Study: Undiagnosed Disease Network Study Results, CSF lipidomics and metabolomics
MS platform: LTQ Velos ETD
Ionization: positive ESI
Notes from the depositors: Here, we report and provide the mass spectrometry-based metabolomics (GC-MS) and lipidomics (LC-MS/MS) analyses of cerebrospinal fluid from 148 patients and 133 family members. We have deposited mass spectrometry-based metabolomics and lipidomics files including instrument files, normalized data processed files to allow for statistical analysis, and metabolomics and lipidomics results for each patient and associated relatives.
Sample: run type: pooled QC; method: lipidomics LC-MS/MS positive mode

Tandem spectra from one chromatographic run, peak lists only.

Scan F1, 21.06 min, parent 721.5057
184.044 / 100; 185.097 / 16; 284.259 / 38; 362.814 / 15; 502.872 / 16; 521.569 / 25;
522.488 / 13; 550.360 / 13; 589.444 / 15; 606.370 / 13; 636.883 / 12; 660.436 / 22;
663.449 / 14; 685.543 / 25; 689.869 / 20; 703.158 / 35; 704.534 / 48; 713.030 / 27

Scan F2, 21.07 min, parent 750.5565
184.073 / 100; 185.077 / 25; 186.078 / 10

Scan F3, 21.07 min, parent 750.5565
184.063 / 100; 185.091 / 21; 364.299 / 7; 625.494 / 9; 626.613 / 12; 663.541 / 17;
664.474 / 8; 732.564 / 6

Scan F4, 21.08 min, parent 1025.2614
255.288 / 66; 283.265 / 41; 865.003 / 32; 893.532 / 30; 907.557 / 43; 909.494 / 51;
937.990 / 64; 939.079 / 51; 940.528 / 37; 941.669 / 44; 943.444 / 48; 966.031 / 100;
967.552 / 49; 968.760 / 37; 989.988 / 31; 1008.459 / 45; 1010.221 / 52; 1017.017 / 42

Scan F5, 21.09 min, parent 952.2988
147.065 / 8; 149.045 / 16; 207.032 / 7; 221.084 / 11; 223.063 / 13; 225.043 / 14;
251.095 / 6; 266.999 / 25; 281.051 / 39; 285.010 / 26; 299.061 / 17; 341.017 / 61;
355.070 / 100; 359.029 / 26; 415.035 / 5; 429.088 / 14

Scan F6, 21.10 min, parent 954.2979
341.089 / 7; 343.119 / 4; 355.069 / 27; 356.066 / 14; 357.063 / 15; 371.170 / 5;
429.095 / 42; 430.107 / 27; 431.116 / 38; 445.005 / 6; 447.200 / 6; 503.084 / 5;
505.109 / 4; 653.138 / 6; 875.121 / 5; 889.170 / 4; 890.123 / 15; 891.204 / 100

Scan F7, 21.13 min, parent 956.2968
341.135 / 4; 343.115 / 5; 355.033 / 11; 356.062 / 9; 357.023 / 17; 358.028 / 10;
359.119 / 4; 373.158 / 4; 429.106 / 17; 430.097 / 20; 431.084 / 39; 432.047 / 18;
433.089 / 12; 447.136 / 5; 521.049 / 4; 891.227 / 5; 893.075 / 100; 921.286 / 4

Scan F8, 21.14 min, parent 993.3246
284.012 / 14; 610.326 / 19; 682.967 / 16; 830.984 / 21; 834.683 / 21; 877.692 / 16;
905.128 / 100; 907.398 / 16; 908.747 / 31; 925.309 / 19; 932.320 / 17; 933.441 / 23;
934.421 / 38; 935.424 / 22; 949.392 / 13; 957.629 / 43; 975.727 / 22; 976.904 / 19

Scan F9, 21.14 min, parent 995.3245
281.213 / 54; 594.197 / 25; 685.588 / 34; 725.935 / 26; 740.489 / 48; 769.241 / 27;
833.281 / 100; 846.852 / 26; 858.515 / 35; 874.468 / 53; 908.195 / 63; 909.445 / 28;
910.454 / 35; 932.592 / 29; 937.588 / 49; 952.371 / 26; 959.535 / 52; 977.906 / 47

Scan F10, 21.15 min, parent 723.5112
599.617 / 10; 608.509 / 7; 663.543 / 53; 664.461 / 100; 665.069 / 7; 705.505 / 20;
706.567 / 12

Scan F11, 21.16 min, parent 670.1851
147.066 / 11; 149.045 / 20; 207.032 / 10; 221.084 / 37; 225.043 / 17; 239.095 / 8;
266.999 / 10; 281.051 / 17; 285.010 / 13; 299.062 / 8; 341.018 / 100; 355.070 / 51;
359.028 / 49; 400.985 / 14; 429.088 / 30; 475.003 / 5

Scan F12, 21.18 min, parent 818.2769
237.058 / 16; 503.110 / 7; 741.173 / 5; 755.184 / 100; 759.582 / 20

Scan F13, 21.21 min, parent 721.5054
184.059 / 100; 185.080 / 13; 186.112 / 56; 255.215 / 14; 387.345 / 7; 451.554 / 5;
481.420 / 15; 603.266 / 7; 652.507 / 6; 661.300 / 49; 663.424 / 35; 701.893 / 5

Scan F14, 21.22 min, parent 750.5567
184.036 / 64; 185.166 / 22; 544.585 / 49; 555.458 / 12; 580.890 / 15; 625.624 / 34;
626.696 / 23; 663.513 / 77; 664.826 / 25; 690.062 / 10; 691.456 / 100; 692.591 / 33;
707.695 / 19; 713.716 / 21; 715.534 / 22; 718.852 / 11; 722.063 / 17; 732.724 / 23

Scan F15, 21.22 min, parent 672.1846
147.065 / 19; 149.045 / 38; 207.032 / 16; 221.084 / 57; 223.080 / 19; 225.043 / 25;
281.051 / 18; 341.017 / 92; 342.018 / 47; 343.015 / 100; 355.070 / 47; 356.070 / 25;
357.067 / 52; 359.028 / 46; 360.028 / 29; 361.026 / 51; 402.982 / 19; 431.086 / 39

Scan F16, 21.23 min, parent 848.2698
147.066 / 5; 149.045 / 9; 223.064 / 11; 225.043 / 7; 266.999 / 21; 281.051 / 33;
285.009 / 24; 299.061 / 15; 341.018 / 47; 355.070 / 100; 359.029 / 20; 371.101 / 4;
429.089 / 12

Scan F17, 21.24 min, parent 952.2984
143.965 / 4; 147.066 / 7; 149.045 / 11; 207.031 / 8; 221.084 / 6; 223.064 / 11;
225.043 / 13; 251.095 / 6; 266.998 / 17; 281.051 / 32; 285.010 / 25; 299.061 / 15;
326.959 / 5; 341.017 / 55; 355.070 / 100; 359.029 / 25; 429.088 / 8; 496.242 / 4

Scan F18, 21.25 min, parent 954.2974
281.077 / 9; 341.020 / 12; 355.052 / 38; 356.105 / 18; 357.042 / 22; 371.056 / 9;
428.974 / 50; 430.070 / 38; 431.041 / 54; 445.009 / 7; 446.098 / 6; 447.095 / 9;
653.122 / 8; 766.582 / 7; 834.579 / 9; 888.949 / 6; 890.324 / 28; 891.231 / 100

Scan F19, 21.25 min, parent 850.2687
149.045 / 16; 223.063 / 22; 266.999 / 34; 268.996 / 11; 281.051 / 45; 282.051 / 16;
283.048 / 19; 285.009 / 33; 287.006 / 11; 299.062 / 18; 341.017 / 50; 342.018 / 23;
343.015 / 27; 355.070 / 100; 356.070 / 49; 357.067 / 75; 359.029 / 23; 361.026 / 14

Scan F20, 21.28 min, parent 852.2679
343.044 / 23; 355.029 / 33; 357.063 / 66; 358.156 / 30; 371.080 / 57; 372.056 / 45;
373.069 / 100; 374.019 / 40; 375.091 / 26; 431.052 / 35; 445.160 / 31; 446.153 / 35;
447.143 / 69; 448.125 / 46; 449.109 / 42; 521.139 / 22; 766.597 / 22; 767.676 / 28

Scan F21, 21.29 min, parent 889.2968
184.092 / 9; 506.438 / 23; 528.389 / 15; 529.508 / 11; 582.042 / 7; 604.295 / 100;
605.310 / 25; 766.691 / 9; 768.042 / 10; 768.919 / 10; 769.812 / 17; 829.620 / 9;
831.005 / 7; 831.634 / 7; 850.731 / 24; 857.990 / 11; 870.614 / 18; 871.595 / 11

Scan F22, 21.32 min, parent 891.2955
283.187 / 100; 284.317 / 10; 309.292 / 87; 310.330 / 17; 506.339 / 7; 574.386 / 4;
669.041 / 5; 669.998 / 4; 686.257 / 5; 742.774 / 4; 774.440 / 4; 803.001 / 33;
803.836 / 8; 835.590 / 6; 872.965 / 5; 873.795 / 11

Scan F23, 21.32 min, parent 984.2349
771.035 / 15; 786.971 / 24; 845.207 / 12; 861.143 / 8; 876.969 / 100; 921.205 / 8;
933.166 / 8; 949.062 / 19; 951.137 / 8; 966.985 / 19; 967.964 / 4

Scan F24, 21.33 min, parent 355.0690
266.973 / 100; 268.972 / 5; 284.946 / 21; 339.016 / 6

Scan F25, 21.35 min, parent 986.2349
772.171 / 4; 773.050 / 17; 788.148 / 11; 789.035 / 33; 789.712 / 5; 847.068 / 7;
863.241 / 6; 877.221 / 7; 878.531 / 40; 879.242 / 100; 900.772 / 5; 929.633 / 4;
935.074 / 10; 951.062 / 31; 967.582 / 6; 968.660 / 6; 969.297 / 15

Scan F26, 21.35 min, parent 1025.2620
743.762 / 28; 766.633 / 37; 802.995 / 58; 834.634 / 28; 835.773 / 38; 836.619 / 30;
851.520 / 37; 893.625 / 27; 936.857 / 99; 937.955 / 100; 939.653 / 42; 940.504 / 57;
965.466 / 42; 966.455 / 25; 988.505 / 39; 989.349 / 35; 1007.674 / 28; 1008.959 / 32

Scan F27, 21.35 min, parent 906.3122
147.065 / 11; 149.045 / 20; 207.032 / 5; 221.084 / 15; 223.063 / 10; 225.043 / 7;
266.999 / 23; 281.051 / 47; 285.009 / 28; 299.061 / 20; 326.966 / 4; 341.018 / 46;
355.070 / 100; 359.028 / 23; 371.102 / 4; 415.036 / 7; 429.088 / 9; 729.923 / 12

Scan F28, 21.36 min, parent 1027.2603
590.308 / 76; 591.516 / 20; 768.784 / 15; 769.651 / 21; 808.487 / 100; 809.546 / 80;
834.618 / 17; 851.531 / 16; 906.074 / 15; 911.503 / 28; 941.621 / 25; 942.569 / 15;
945.448 / 20; 968.502 / 21; 969.598 / 47; 987.804 / 39; 995.333 / 15; 1010.455 / 21

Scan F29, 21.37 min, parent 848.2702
149.045 / 11; 223.063 / 10; 225.042 / 5; 266.999 / 20; 281.050 / 28; 285.009 / 27;
299.061 / 13; 341.018 / 37; 355.070 / 100; 359.028 / 15; 429.086 / 9

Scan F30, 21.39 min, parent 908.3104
281.007 / 9; 355.081 / 53; 356.085 / 30; 357.053 / 32; 373.110 / 7; 429.137 / 7;
430.065 / 7; 431.128 / 11; 445.164 / 8; 447.103 / 10; 503.136 / 10; 504.130 / 9;
505.100 / 17; 578.161 / 6; 579.150 / 11; 815.566 / 8; 816.440 / 24; 817.227 / 100

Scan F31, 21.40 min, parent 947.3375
661.527 / 26; 742.773 / 23; 768.676 / 50; 769.770 / 29; 771.226 / 23; 828.758 / 35;
840.184 / 22; 859.024 / 24; 861.684 / 100; 862.679 / 61; 878.667 / 25; 887.108 / 40;
888.787 / 47; 889.629 / 34; 894.710 / 29; 896.587 / 54; 929.007 / 43; 941.205 / 24

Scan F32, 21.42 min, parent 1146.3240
281.114 / 7; 340.992 / 8; 355.031 / 19; 356.046 / 8; 371.135 / 6; 372.006 / 6;
429.150 / 27; 430.128 / 15; 503.095 / 10; 504.195 / 8; 578.222 / 5; 1096.286 / 5;
1112.126 / 100

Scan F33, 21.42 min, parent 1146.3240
281.009 / 17; 325.006 / 4; 340.916 / 13; 355.062 / 59; 371.154 / 14; 429.035 / 67;
445.046 / 13; 503.048 / 30; 519.167 / 4; 651.193 / 7; 889.233 / 6; 1109.364 / 14;
1110.573 / 65; 1111.365 / 100

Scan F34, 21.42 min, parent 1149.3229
281.058 / 9; 355.066 / 11; 355.992 / 5; 357.123 / 9; 429.050 / 18; 430.094 / 12;
431.137 / 13; 432.023 / 5; 504.205 / 6; 505.199 / 5; 506.088 / 5; 1112.351 / 6;
1113.003 / 12; 1114.211 / 100

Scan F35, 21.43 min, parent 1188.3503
371.428 / 6; 375.043 / 25; 597.167 / 18; 654.161 / 19; 745.336 / 68; 837.378 / 100;
893.272 / 15; 1071.741 / 33; 1101.182 / 9; 1171.359 / 17

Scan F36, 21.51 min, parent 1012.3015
147.066 / 9; 149.045 / 19; 207.032 / 8; 221.084 / 12; 223.063 / 12; 225.043 / 14;
237.079 / 73; 266.999 / 26; 281.051 / 48; 285.009 / 33; 299.062 / 25; 311.098 / 4;
341.017 / 64; 355.070 / 100; 359.029 / 29; 415.037 / 7; 429.088 / 11

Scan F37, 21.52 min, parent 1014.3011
147.066 / 17; 149.045 / 21; 223.063 / 17; 225.043 / 16; 237.079 / 93; 238.080 / 19;
266.998 / 27; 281.051 / 50; 282.050 / 19; 285.008 / 36; 299.061 / 23; 341.017 / 64;
342.016 / 33; 343.014 / 15; 355.070 / 100; 356.069 / 42; 357.068 / 42; 359.028 / 30

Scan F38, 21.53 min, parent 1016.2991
281.041 / 14; 283.046 / 14; 355.057 / 22; 356.080 / 17; 357.060 / 25; 429.075 / 23;
430.090 / 31; 431.080 / 51; 432.069 / 18; 503.075 / 19; 504.101 / 25; 505.113 / 48;
506.082 / 25; 507.084 / 20; 965.580 / 21; 966.696 / 77; 967.307 / 100; 981.240 / 45

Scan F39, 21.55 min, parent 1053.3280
400.881 / 9; 525.343 / 10; 668.921 / 10; 817.052 / 5; 831.188 / 7; 877.115 / 13;
878.771 / 10; 891.273 / 33; 937.624 / 17; 952.534 / 12; 965.003 / 100; 967.714 / 12;
968.496 / 9; 974.529 / 7; 994.413 / 6; 995.335 / 10; 1006.844 / 6; 1035.424 / 11

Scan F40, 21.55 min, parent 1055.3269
236.952 / 35; 281.029 / 61; 342.102 / 96; 670.038 / 33; 682.871 / 57; 809.648 / 22;
832.198 / 14; 878.377 / 30; 891.041 / 16; 892.809 / 66; 912.673 / 12; 940.072 / 26;
955.966 / 40; 965.903 / 74; 967.231 / 100; 970.631 / 22; 999.555 / 35; 1020.758 / 29

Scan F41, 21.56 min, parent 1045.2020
327.130 / 27; 431.271 / 57; 512.063 / 31; 612.024 / 37; 728.689 / 32; 769.625 / 31;
833.110 / 29; 909.354 / 77; 915.153 / 100; 925.522 / 30; 937.197 / 45; 939.050 / 71;
956.393 / 85; 960.773 / 27; 988.368 / 73; 994.752 / 39; 1008.853 / 23; 1027.871 / 39

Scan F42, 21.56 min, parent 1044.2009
281.022 / 27; 309.266 / 29; 356.192 / 34; 634.580 / 30; 639.081 / 27; 661.117 / 32;
735.583 / 27; 881.997 / 52; 921.162 / 36; 924.472 / 33; 937.242 / 82; 956.020 / 100;
986.292 / 66; 986.992 / 53; 1005.765 / 44; 1008.411 / 37; 1009.218 / 46; 1026.931 / 82

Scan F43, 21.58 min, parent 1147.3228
281.066 / 15; 341.215 / 13; 355.239 / 13; 356.347 / 21; 357.168 / 17; 429.106 / 22;
430.153 / 32; 431.066 / 12; 445.193 / 7; 446.438 / 4; 503.116 / 10; 504.275 / 4;
520.067 / 7; 577.582 / 13; 579.193 / 4; 1097.394 / 13; 1112.086 / 31; 1113.355 / 100

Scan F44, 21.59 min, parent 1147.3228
298.895 / 10; 341.661 / 8; 355.051 / 9; 356.040 / 12; 360.338 / 5; 368.992 / 6;
371.240 / 25; 429.213 / 24; 430.250 / 22; 503.188 / 14; 503.981 / 20; 578.189 / 10;
619.563 / 6; 813.977 / 7; 890.436 / 6; 1110.497 / 14; 1111.404 / 41; 1112.294 / 100

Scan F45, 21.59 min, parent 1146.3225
281.119 / 13; 341.034 / 14; 355.053 / 36; 371.060 / 7; 428.983 / 55; 445.082 / 8;
503.087 / 20; 576.954 / 9; 799.332 / 5; 1050.802 / 5; 1110.477 / 57; 1111.287 / 100

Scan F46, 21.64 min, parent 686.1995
147.066 / 21; 149.045 / 42; 207.032 / 18; 221.084 / 68; 225.043 / 31; 281.051 / 23;
341.018 / 100; 342.018 / 61; 343.015 / 96; 355.070 / 54; 356.070 / 35; 357.067 / 61;
359.028 / 46; 360.029 / 30; 361.026 / 48; 429.088 / 23; 430.089 / 20; 431.087 / 42

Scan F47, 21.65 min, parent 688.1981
149.045 / 31; 221.084 / 43; 222.085 / 20; 223.080 / 34; 341.017 / 38; 342.018 / 45;
343.015 / 100; 344.015 / 46; 345.013 / 36; 356.070 / 24; 357.067 / 55; 358.068 / 29;
359.061 / 20; 360.029 / 20; 361.026 / 51; 362.026 / 23; 431.087 / 30; 432.086 / 20

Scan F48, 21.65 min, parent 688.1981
341.047 / 4; 342.042 / 6; 343.016 / 14; 344.011 / 8; 345.015 / 6; 355.085 / 7;
356.091 / 8; 357.042 / 22; 358.073 / 10; 359.031 / 11; 429.090 / 16; 430.165 / 31;
431.097 / 100; 432.096 / 67; 433.054 / 85

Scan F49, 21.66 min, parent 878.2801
237.012 / 17; 607.137 / 5; 828.440 / 11; 829.254 / 100

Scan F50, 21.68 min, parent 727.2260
226.120 / 23; 311.387 / 10; 356.178 / 6; 357.212 / 7; 499.498 / 13; 518.104 / 100;
546.535 / 16; 594.168 / 9; 667.490 / 22; 683.184 / 20; 709.601 / 55; 710.587 / 56

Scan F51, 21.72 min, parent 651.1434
171.033 / 10; 206.981 / 5; 221.134 / 95; 239.232 / 8; 267.025 / 18; 281.059 / 49;
347.431 / 6; 355.138 / 49; 355.786 / 7; 415.128 / 14; 429.193 / 22; 434.816 / 11;
489.109 / 100; 563.008 / 40; 569.407 / 9; 624.735 / 28; 633.413 / 13; 636.946 / 7

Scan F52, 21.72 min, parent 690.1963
149.045 / 37; 151.041 / 34; 221.084 / 30; 223.081 / 56; 342.018 / 21; 343.015 / 97;
344.015 / 78; 345.013 / 100; 346.014 / 29; 347.014 / 24; 357.067 / 54; 358.066 / 34;
359.065 / 55; 360.060 / 28; 361.029 / 41; 362.026 / 38; 363.023 / 54; 433.086 / 45

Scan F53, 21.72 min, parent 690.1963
343.079 / 9; 344.153 / 8; 345.039 / 9; 357.061 / 13; 358.048 / 12; 359.033 / 14;
360.166 / 6; 430.136 / 5; 431.118 / 39; 432.099 / 51; 433.089 / 100; 434.064 / 41;
435.073 / 45

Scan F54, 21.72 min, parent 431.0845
147.066 / 13; 149.045 / 22; 151.041 / 8; 326.983 / 7; 341.017 / 20; 342.018 / 19;
343.015 / 100; 359.028 / 9; 360.028 / 9; 361.026 / 51; 431.086 / 8

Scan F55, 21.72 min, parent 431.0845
341.039 / 18; 342.036 / 15; 343.037 / 100; 360.980 / 13

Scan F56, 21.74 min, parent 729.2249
308.997 / 4; 339.330 / 19; 390.293 / 100; 391.387 / 29; 448.264 / 11; 455.354 / 4;
523.591 / 4; 543.372 / 10; 552.528 / 6; 563.559 / 5; 566.566 / 14; 586.028 / 9;
596.504 / 7; 603.094 / 6; 699.477 / 7; 710.544 / 18; 711.610 / 6; 712.557 / 10

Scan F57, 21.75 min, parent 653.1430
221.099 / 100; 222.080 / 23; 223.098 / 65; 282.136 / 22; 292.172 / 26; 355.397 / 45;
357.291 / 75; 369.247 / 33; 400.846 / 37; 430.221 / 27; 431.166 / 67; 490.178 / 42;
491.185 / 56; 565.076 / 41; 593.472 / 50; 595.212 / 32; 618.083 / 31; 636.545 / 72

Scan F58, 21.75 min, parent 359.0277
95.093 / 11; 98.956 / 13; 104.090 / 12; 257.867 / 13; 268.996 / 94; 269.997 / 47;
270.994 / 72; 287.006 / 100; 288.007 / 69; 289.003 / 71; 312.017 / 13; 318.313 / 13

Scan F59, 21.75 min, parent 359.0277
214.232 / 8; 233.105 / 12; 268.062 / 34; 269.083 / 100; 270.028 / 98; 271.087 / 94;
272.188 / 57; 272.951 / 7; 282.259 / 6; 287.047 / 49; 288.137 / 22; 289.053 / 38;
301.273 / 20; 309.220 / 8; 324.092 / 8; 340.883 / 94; 342.222 / 12; 343.063 / 9

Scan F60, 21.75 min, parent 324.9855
309.962 / 1; 324.986 / 100

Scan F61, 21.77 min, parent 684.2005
147.066 / 12; 149.045 / 20; 207.032 / 11; 221.084 / 42; 223.064 / 5; 225.043 / 18;
239.095 / 8; 266.999 / 11; 281.051 / 18; 285.009 / 12; 299.062 / 8; 341.017 / 100;
355.070 / 58; 359.028 / 47; 400.984 / 14; 429.088 / 33; 475.003 / 7

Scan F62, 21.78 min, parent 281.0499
82.033 / 3; 123.157 / 3; 125.159 / 2; 149.018 / 5; 151.034 / 6; 168.103 / 2;
184.120 / 2; 207.066 / 16; 221.234 / 7; 222.968 / 4; 239.166 / 3; 245.308 / 7;
252.215 / 2; 252.965 / 2; 254.183 / 3; 255.028 / 5; 264.235 / 3; 281.047 / 100

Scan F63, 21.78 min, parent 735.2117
184.048 / 100; 283.256 / 29; 297.191 / 9; 311.354 / 31; 312.385 / 9; 521.358 / 12;
522.471 / 9; 549.431 / 18; 589.603 / 8; 611.649 / 27; 636.844 / 6; 674.748 / 9;
675.458 / 8; 676.529 / 6; 699.570 / 8; 716.836 / 15; 717.637 / 22; 718.712 / 13

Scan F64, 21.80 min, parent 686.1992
149.045 / 23; 221.084 / 55; 223.080 / 16; 225.044 / 20; 281.051 / 19; 341.018 / 70;
342.018 / 42; 343.015 / 84; 355.070 / 61; 356.070 / 35; 357.067 / 69; 359.028 / 38;
360.028 / 19; 361.026 / 39; 402.983 / 15; 429.088 / 46; 430.089 / 33; 431.087 / 100

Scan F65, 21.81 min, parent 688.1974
149.045 / 27; 221.084 / 37; 223.080 / 28; 225.044 / 19; 341.017 / 29; 342.018 / 32;
343.015 / 100; 344.016 / 34; 345.013 / 38; 356.070 / 19; 357.067 / 49; 358.067 / 22;
359.063 / 23; 360.029 / 17; 361.026 / 50; 362.026 / 22; 363.024 / 18; 431.085 / 22

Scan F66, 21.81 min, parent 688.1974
341.087 / 4; 342.096 / 4; 343.104 / 15; 344.088 / 7; 345.109 / 5; 355.188 / 5;
356.105 / 7; 357.134 / 25; 358.147 / 8; 359.095 / 10; 429.189 / 15; 430.132 / 20;
431.119 / 100; 432.099 / 52; 433.089 / 79

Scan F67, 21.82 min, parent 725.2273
544.621 / 9; 563.003 / 9; 579.721 / 6; 601.651 / 100; 681.514 / 15; 707.501 / 5

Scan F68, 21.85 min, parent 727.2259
453.451 / 9; 535.457 / 6; 580.566 / 16; 581.616 / 6; 602.587 / 100; 603.616 / 20;
620.433 / 5; 638.652 / 13; 667.249 / 5; 668.423 / 5; 669.534 / 12; 691.559 / 12;
698.399 / 22; 704.319 / 4; 709.612 / 5; 710.583 / 18; 716.806 / 7

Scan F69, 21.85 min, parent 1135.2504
417.181 / 6; 905.267 / 5; 907.005 / 12; 921.052 / 10; 995.024 / 16; 1009.710 / 10;
1011.147 / 100; 1019.842 / 9; 1051.952 / 5; 1083.281 / 9; 1085.181 / 8; 1100.316 / 21;
1101.016 / 37; 1119.125 / 4

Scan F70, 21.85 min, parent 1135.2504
784.775 / 15; 786.676 / 16; 906.039 / 26; 920.227 / 15; 920.877 / 15; 922.207 / 21;
992.555 / 16; 994.158 / 47; 1010.253 / 100; 1019.689 / 19; 1040.033 / 16; 1047.664 / 29;
1067.604 / 16; 1082.248 / 39; 1083.721 / 19; 1097.988 / 22; 1100.462 / 73; 1103.375 / 24

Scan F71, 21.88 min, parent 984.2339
147.065 / 12; 149.045 / 24; 223.063 / 18; 225.043 / 17; 266.998 / 31; 268.997 / 10;
281.051 / 48; 282.050 / 21; 285.010 / 30; 286.008 / 11; 299.062 / 29; 341.018 / 64;
342.017 / 23; 343.016 / 22; 355.070 / 100; 356.070 / 37; 357.066 / 37; 359.029 / 28

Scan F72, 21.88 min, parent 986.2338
283.075 / 13; 356.137 / 13; 372.176 / 17; 373.084 / 19; 431.119 / 11; 447.209 / 12;
788.341 / 11; 789.046 / 17; 847.120 / 19; 863.118 / 18; 870.538 / 12; 877.244 / 16;
878.378 / 45; 879.064 / 100; 935.241 / 85; 951.115 / 53; 967.847 / 16; 969.139 / 68

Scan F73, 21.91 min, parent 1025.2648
535.039 / 14; 770.601 / 18; 802.965 / 31; 808.181 / 15; 810.804 / 23; 811.795 / 24;
865.440 / 14; 883.806 / 19; 904.766 / 15; 937.020 / 40; 940.749 / 30; 964.831 / 58;
966.723 / 23; 967.549 / 37; 986.790 / 14; 994.707 / 24; 1009.184 / 100; 1010.797 / 31

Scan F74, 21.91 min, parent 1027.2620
311.356 / 47; 781.720 / 60; 784.824 / 38; 810.739 / 100; 840.701 / 46; 842.665 / 37;
938.185 / 50; 944.649 / 55; 945.776 / 80; 967.068 / 65; 967.729 / 94; 968.603 / 67;
969.732 / 74; 991.589 / 41; 996.756 / 37; 1005.153 / 46; 1009.561 / 48; 1011.285 / 51
